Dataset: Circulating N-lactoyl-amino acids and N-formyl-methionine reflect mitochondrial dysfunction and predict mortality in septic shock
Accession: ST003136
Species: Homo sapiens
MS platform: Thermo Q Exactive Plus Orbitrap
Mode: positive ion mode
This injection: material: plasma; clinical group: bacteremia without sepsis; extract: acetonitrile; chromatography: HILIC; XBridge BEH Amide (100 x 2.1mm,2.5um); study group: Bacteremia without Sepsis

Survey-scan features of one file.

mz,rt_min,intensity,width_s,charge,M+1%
788.936,6.21,2.4e5,22,-,-
524.953,6.21,2.0e5,6,-,-
598.991,6.21,1.9e5,5,-,-
71.658,6.21,1.8e5,17,-,-
703.476,6.23,1.1e6,9,-,-
691.496,6.23,1.0e6,7,-,-
960.966,6.23,9.4e5,7,1,17
638.012,6.23,8.7e5,7,-,-
867.483,6.23,8.4e5,6,2,140
937.004,6.23,7.9e5,6,-,-
75.444,6.23,7.8e5,7,-,-
896.003,6.23,7.1e5,7,-,-
756.459,6.23,6.8e5,9,-,-
802.019,6.23,6.7e5,7,-,-
228.992,6.23,6.2e5,33,-,-
433.036,6.23,6.1e5,10,-,-
742.967,6.23,4.7e5,30,-,-
674.956,6.23,4.2e5,26,-,-
84.556,6.23,4.2e5,5,-,-
908.483,6.23,4.1e5,7,2,65
481.931,6.23,3.7e5,30,-,-
457.468,6.23,3.4e5,13,-,-
87.218,6.23,3.3e5,7,-,-
623.954,6.23,2.8e5,10,-,-
169.980,6.23,2.6e5,33,-,-
266.610,6.23,2.5e5,24,-,-
108.249,6.23,2.0e5,7,-,-
985.428,6.23,1.9e5,8,-,-
745.656,6.23,1.8e5,7,-,-
128.949,6.25,1.0e6,15,-,-
510.449,6.25,8.6e5,30,-,-
551.952,6.25,3.9e5,29,-,-
706.933,6.25,3.4e5,11,-,-
106.972,6.25,3.0e5,34,-,-
422.885,6.26,8.9e5,3,-,-
318.900,6.26,7.9e5,3,-,-
356.913,6.26,6.4e5,3,-,-
296.918,6.26,5.6e5,5,-,-
340.882,6.26,5.5e5,9,-,-
463.016,6.28,8.6e5,6,-,-
140.068,6.28,5.6e5,26,-,-
402.882,6.28,2.9e5,2,-,-
371.000,6.28,2.9e5,7,-,-
392.981,6.28,1.9e5,3,-,-
443.014,6.30,1.1e6,6,1,27
464.996,6.30,9.6e5,7,-,-
739.037,6.30,5.0e5,6,1,52
396.987,6.30,1.6e5,7,-,-
779.030,6.30,1.5e5,6,-,-
229.051,6.30,1.4e5,6,-,-
156.070,6.30,1.3e5,8,-,-
442.036,6.30,1.3e5,6,-,-
781.028,6.30,1.1e5,6,-,-
845.000,6.30,9.7e4,3,-,-
239.064,6.32,9.1e5,3,-,-
148.061,6.32,7.4e5,6,-,-
717.055,6.32,6.7e5,6,1,62
176.103,6.32,6.2e5,7,-,-
159.077,6.32,5.8e5,7,-,-
285.069,6.32,5.3e5,6,-,-
353.023,6.32,4.8e5,6,-,-
189.087,6.32,4.0e5,5,-,-
217.082,6.32,3.7e5,6,-,-
375.005,6.32,3.6e5,6,-,-
133.061,6.32,3.0e5,6,-,-
86.096,6.32,3.0e5,20,-,-
214.032,6.32,2.6e5,3,-,-
109.060,6.32,2.3e5,19,-,-
162.076,6.32,2.1e5,8,-,-
78.765,6.32,2.0e5,5,-,-
84.081,6.32,8.6e4,17,-,-
142.035,6.32,8.0e4,5,-,-
231.066,6.32,7.7e4,6,-,-
265.116,6.32,6.7e4,13,-,-
167.048,6.32,5.6e4,7,-,-
144.066,6.32,5.4e4,11,-,-
166.086,6.32,4.9e4,7,-,-
346.009,6.34,2.9e5,8,-,-
187.071,6.34,2.9e5,6,-,-
165.051,6.34,2.9e5,11,-,-
120.066,6.34,2.6e5,7,-,-
263.088,6.34,2.2e5,6,1,25
227.064,6.34,2.1e5,5,-,-
197.053,6.34,1.8e5,5,-,-
217.155,6.34,1.7e5,7,-,-
159.113,6.34,1.5e5,8,-,-
263.056,6.34,1.4e5,7,-,-
132.102,6.34,1.3e5,23,-,-
367.991,6.34,1.3e5,7,-,-
81.045,6.34,1.0e5,22,-,-
182.081,6.34,7.1e4,5,-,-
155.043,6.36,7.0e5,7,-,-
129.066,6.36,3.2e5,18,-,-
152.032,6.36,2.8e5,7,-,-
379.150,6.36,2.2e5,7,-,-
318.130,6.36,1.2e5,10,-,-
209.073,6.36,1.1e5,8,-,-
289.072,6.36,9.9e4,13,-,-
288.119,6.36,9.5e4,8,-,-
324.150,6.36,8.5e4,19,-,-
214.059,6.36,8.2e4,7,-,-
330.098,6.36,7.5e4,7,-,-
375.139,6.36,5.9e4,5,-,-
102.091,6.38,8.3e5,25,-,-
185.032,6.38,3.9e5,8,-,-
194.033,6.38,3.2e5,10,-,-
392.116,6.38,2.8e5,10,-,-
359.124,6.38,2.4e5,11,-,-
95.060,6.38,1.4e5,14,-,-
288.088,6.38,9.4e4,13,-,-
447.107,6.38,7.9e4,5,-,-
532.215,6.38,7.8e4,7,-,-
716.942,6.38,6.2e4,5,-,-
501.199,6.38,6.0e4,9,-,-
457.161,6.38,4.1e4,9,-,-
676.923,6.38,3.9e4,7,-,-
239.001,6.38,3.6e4,9,-,-
274.910,6.40,5.9e5,9,-,-
124.087,6.40,3.1e5,23,-,-
146.118,6.40,2.9e5,18,-,-
318.900,6.40,2.7e5,9,-,-
157.074,6.40,2.4e5,13,-,-
296.918,6.40,2.0e5,8,-,-
153.159,6.40,1.4e5,10,-,-
263.124,6.40,1.3e5,10,-,-
108.056,6.40,1.2e5,18,-,-
135.096,6.40,1.2e5,18,-,-
380.875,6.40,9.1e4,6,-,-
356.913,6.40,8.9e4,9,-,-
175.119,6.40,8.6e4,9,-,-
93.045,6.40,7.4e4,13,-,-
82.052,6.40,6.2e4,16,-,-
486.865,6.40,6.1e4,6,-,-
508.173,6.40,6.1e4,4,-,-
98.071,6.40,6.0e4,17,-,-
464.883,6.40,5.2e4,6,-,-
146.926,6.40,4.6e4,7,-,-
570.847,6.40,4.5e4,6,-,-
400.903,6.40,4.3e4,7,-,-
535.073,6.40,4.2e4,7,-,-
179.056,6.40,4.0e4,7,-,-
526.884,6.40,3.7e4,6,-,-
279.056,6.42,1.6e5,6,-,-
301.039,6.42,9.3e4,5,-,-
279.044,6.42,7.6e4,6,-,-
257.074,6.44,4.9e5,7,1,9
257.062,6.44,1.8e5,7,-,-
337.153,6.44,1.5e5,11,-,-
191.066,6.44,8.5e4,10,-,-
232.129,6.44,6.7e4,5,-,-
184.920,6.44,6.1e4,9,-,-
245.113,6.44,5.7e4,5,-,-
323.020,6.44,5.4e4,5,-,-
161.129,6.44,4.7e4,17,-,-
291.012,6.44,4.5e4,7,-,-
229.130,6.44,3.7e4,10,-,-
114.066,6.46,2.6e5,19,-,-
371.187,6.46,2.0e5,12,-,-
395.117,6.46,1.2e5,9,-,-
399.128,6.46,1.1e5,7,-,-
250.892,6.46,8.8e4,9,-,-
288.004,6.46,8.3e4,11,-,-
188.176,6.46,6.5e4,16,-,-
375.098,6.46,5.7e4,7,-,-
89.042,6.46,5.6e4,12,-,-
151.070,6.46,4.8e4,11,-,-
329.031,6.46,4.2e4,11,-,-
360.127,6.46,3.7e4,6,-,-
171.090,6.46,3.6e4,15,-,-
122.081,6.48,7.7e5,11,-,-
145.097,6.48,1.4e5,6,-,-
368.002,6.48,1.2e5,7,-,-
89.071,6.48,4.6e4,17,-,-
144.102,6.48,4.4e4,17,-,-
346.020,6.50,4.1e5,9,1,10
365.203,6.50,1.9e5,6,-,-
298.101,6.50,1.3e5,5,-,-
371.223,6.50,1.0e5,6,-,-
298.053,6.52,9.0e5,9,1,8
75.055,6.52,3.5e5,12,-,-
320.035,6.52,2.0e5,9,-,-
125.071,6.52,1.7e5,19,-,-
101.035,6.52,5.1e4,18,-,-
87.046,6.52,4.9e4,18,-,-
128.107,6.52,4.8e4,18,-,-
462.176,6.52,4.1e4,5,-,-
132.066,6.54,1.1e6,5,-,-
84.045,6.54,1.0e6,22,-,-
382.837,6.54,8.3e5,5,-,-
137.983,6.54,7.3e5,5,-,-
183.965,6.54,5.5e5,5,-,-
191.103,6.54,5.4e5,11,1,10
286.104,6.54,5.1e5,6,1,12
102.055,6.54,4.4e5,5,-,-
189.087,6.54,4.4e5,5,-,-
435.017,6.54,3.9e5,5,1,21
257.933,6.54,3.6e5,5,-,-
241.070,6.54,3.5e5,6,2,21
133.028,6.54,3.5e5,5,-,-
502.787,6.54,3.5e5,5,-,-
